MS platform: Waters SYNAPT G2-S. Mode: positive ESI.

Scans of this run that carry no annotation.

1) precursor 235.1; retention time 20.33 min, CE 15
**over 20%** 50.1	77.7	80.6	92.4	103.1	134.0	141.2	170.7	197.1	205.0	207.1	209.9	213.3	214.9	221.2	227.9	233.5

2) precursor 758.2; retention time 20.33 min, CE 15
**over 20%** 147.1	281.0	282.0	341.0	342.0	415.0	758.2
**5 to 20%** 207.0	221.1	221.1	267.0	283.0	327.0	328.0	343.0	355.1	356.1	416.0	429.1	429.1	503.1	504.1

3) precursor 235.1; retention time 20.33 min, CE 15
**over 20%** 82.1	88.3	112.0	144.1	159.0	197.0

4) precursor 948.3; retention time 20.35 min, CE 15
**over 20%** 51.0	55.1	60.6	63.7	70.3	96.1	146.3	152.1	177.4	196.5	230.1	292.2	304.1	475.3	483.9	615.2	800.1	801.9	810.6	846.6	893.1	945.8

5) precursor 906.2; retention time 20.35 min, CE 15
**over 20%** 147.1	207.0	221.1	281.0	282.0	295.1	341.0	341.0	355.1	356.1	429.1	906.2	906.2
**5 to 20%** 222.1	267.0	342.0	357.1	415.0	430.1	431.1	468.5	775.4

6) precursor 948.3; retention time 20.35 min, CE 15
**over 20%** 107.3	221.1	289.9	422.5	465.5	495.6	504.8	520.0	539.6	577.3	595.9	621.9	642.9	711.5	728.7	737.8	744.6	850.5	856.1	879.3	881.6	948.3

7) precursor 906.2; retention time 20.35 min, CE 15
**over 20%** 147.1	207.0	221.1	267.0	281.0	281.0	283.0	341.0	343.0	355.1	356.1	429.1	906.2	906.2
**5 to 20%** 159.1	222.1	327.0	342.0	356.1	401.0	430.1	431.1

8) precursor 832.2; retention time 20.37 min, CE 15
**over 20%** 73.0	221.1	267.0	281.0	281.0	327.0	341.0	355.1	356.1	356.1	357.1	832.2
**5 to 20%** 62.3	94.8	207.0	278.0	282.0	328.0	342.0	626.0	714.1	774.2

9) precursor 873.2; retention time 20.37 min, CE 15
**over 20%** 311.5	339.3	340.0	358.7	365.5	366.5	392.0	392.8	420.5	445.0	446.0	448.5	478.7	500.0	516.0	552.5	597.5	658.6	737.6	772.9	779.4	844.4

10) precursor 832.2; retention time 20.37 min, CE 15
**over 20%** 207.0	221.1	267.0	281.0	282.0	327.0	341.0	355.1	356.1	357.1	832.2
**5 to 20%** 73.0	147.1	268.0	283.0	342.0	401.0	403.0	415.0	429.1	794.7	804.9

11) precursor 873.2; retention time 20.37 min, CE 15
**over 20%** 179.0	313.5	336.0	340.5	388.4	395.0	418.5	419.7	444.0	446.0	447.8	448.0	448.5	470.5	472.0	499.4	499.5	552.0	575.5	739.2	771.3	777.0

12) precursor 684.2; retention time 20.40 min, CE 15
**over 20%** 147.1	207.0	221.1	267.0	281.0	341.0	342.0	343.0	355.1	429.1	430.1	684.2
**5 to 20%** 73.0	209.0	222.1	223.1	282.1	325.0	326.0	344.0	356.1	401.0

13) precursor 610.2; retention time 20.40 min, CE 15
**over 20%** 147.1	221.1	267.0	281.0	355.1	356.1
**5 to 20%** 73.0	207.0	222.1	251.0	265.0	268.0	269.0	282.0	282.1	327.0	357.1	357.1	401.0	402.0	436.9	610.2

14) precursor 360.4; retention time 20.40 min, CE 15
**over 20%** 91.1	268.3	269.3	360.4
**5 to 20%** 67.2	86.1	248.3	269.3
**up to 5%** 92.1	116.9	167.9	187.1	198.4	207.2	227.2	269.3	315.4	324.5	342.2	360.2

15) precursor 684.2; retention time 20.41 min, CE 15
**over 20%** 207.0	221.1	267.0	281.0	341.0	342.0	355.1	429.1	430.1	684.2
**5 to 20%** 73.0	147.1	267.0	325.0	342.0	343.0	356.1	357.1	401.0	402.0	431.1	475.0

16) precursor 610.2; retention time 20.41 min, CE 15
**over 20%** 221.1	267.0	281.0	355.1	356.1	401.0
**5 to 20%** 73.0	147.1	222.1	265.0	268.0	282.0	285.0	357.1	402.0	403.0	415.0	610.2
**up to 5%** 269.0	283.0	339.0

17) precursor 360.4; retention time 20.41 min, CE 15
**over 20%** 91.1	268.3	269.3	360.4
**5 to 20%** 58.1	58.1	76.0	91.0	121.1	166.1	196.0	296.9	352.1
**up to 5%** 256.1	266.9	268.3	322.6

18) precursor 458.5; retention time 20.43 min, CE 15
**over 20%** 87.4	98.8	146.7	180.4	205.0	212.2	245.3	263.5	338.9	366.4	399.4	458.5	458.5
**5 to 20%** 74.4	94.5	199.8	348.3	367.4	377.6	412.7	420.1	446.2

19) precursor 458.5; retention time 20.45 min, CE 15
**over 20%** 366.4	458.5
**5 to 20%** 149.0	212.2	312.1	363.3	367.4	429.1
**up to 5%** 150.0	173.3	180.8	213.2	213.2	290.3	367.4	368.4	387.1	416.1	458.3

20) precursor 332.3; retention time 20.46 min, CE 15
**over 20%** 91.1	240.3	332.3
**5 to 20%** 241.3
**up to 5%** 92.1	102.9	138.9	275.1

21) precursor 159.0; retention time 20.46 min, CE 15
**over 20%** 59.0	75.0	77.1	96.1	115.6	115.9	123.2	151.9	159.0

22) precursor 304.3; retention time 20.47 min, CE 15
**over 20%** 212.2	304.3
**5 to 20%** 91.1	98.3	181.0
**up to 5%** 65.0	116.1	119.6	139.0	181.4	182.9	213.2	213.3	222.3	242.1	265.0	267.0	267.1	274.0	275.2	280.8

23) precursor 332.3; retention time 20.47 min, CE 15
**over 20%** 240.3	332.3
**5 to 20%** 91.1	241.3
**up to 5%** 58.1	65.0	92.1	163.0

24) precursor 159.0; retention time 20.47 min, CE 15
**over 20%** 113.0	114.2	130.1

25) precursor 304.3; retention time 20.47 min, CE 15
**over 20%** 91.1	212.2	304.3
**5 to 20%** 67.0	92.1	157.0	213.2	289.2
**up to 5%** 100.1	159.0	192.4	213.6	245.0	253.0	269.0

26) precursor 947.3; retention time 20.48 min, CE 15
**over 20%** 79.7	108.3	138.6	177.6	200.3	315.1	373.4	450.9	485.1	510.4	598.8	613.1	616.9	631.4	641.6	736.1	763.0	782.2	810.5	845.2	864.8	906.2

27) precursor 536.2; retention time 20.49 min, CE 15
**over 20%** 147.1	281.0	281.1	282.0
**5 to 20%** 109.3	129.6	249.0	267.0	282.1	283.0	300.1	319.6	327.0	328.0	329.0	336.1	343.0	416.0	445.0	484.7	504.1	519.1

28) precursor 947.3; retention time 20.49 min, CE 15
**over 20%** 133.1	136.5	179.9	289.9	326.4	329.9	354.3	425.5	458.0	546.6	593.2	652.4	683.6	703.4	754.9	851.8	859.6	874.6	882.8	900.8	942.5	947.2

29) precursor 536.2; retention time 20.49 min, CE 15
**over 20%** 147.1	281.0
**5 to 20%** 84.2	221.1	270.5	282.0	283.0	327.0	330.0	389.2	415.0	502.3	522.2
**up to 5%** 131.0	149.0	149.0	207.0	265.0	266.0	329.0	341.0	367.5

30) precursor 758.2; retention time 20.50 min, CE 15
**over 20%** 147.1	221.1	281.0	341.0	355.1	415.0	429.1	758.2
**5 to 20%** 73.0	207.0	222.1	267.0	282.0	282.1	283.0	325.0	327.0	342.0	430.1	503.1	504.1	617.5
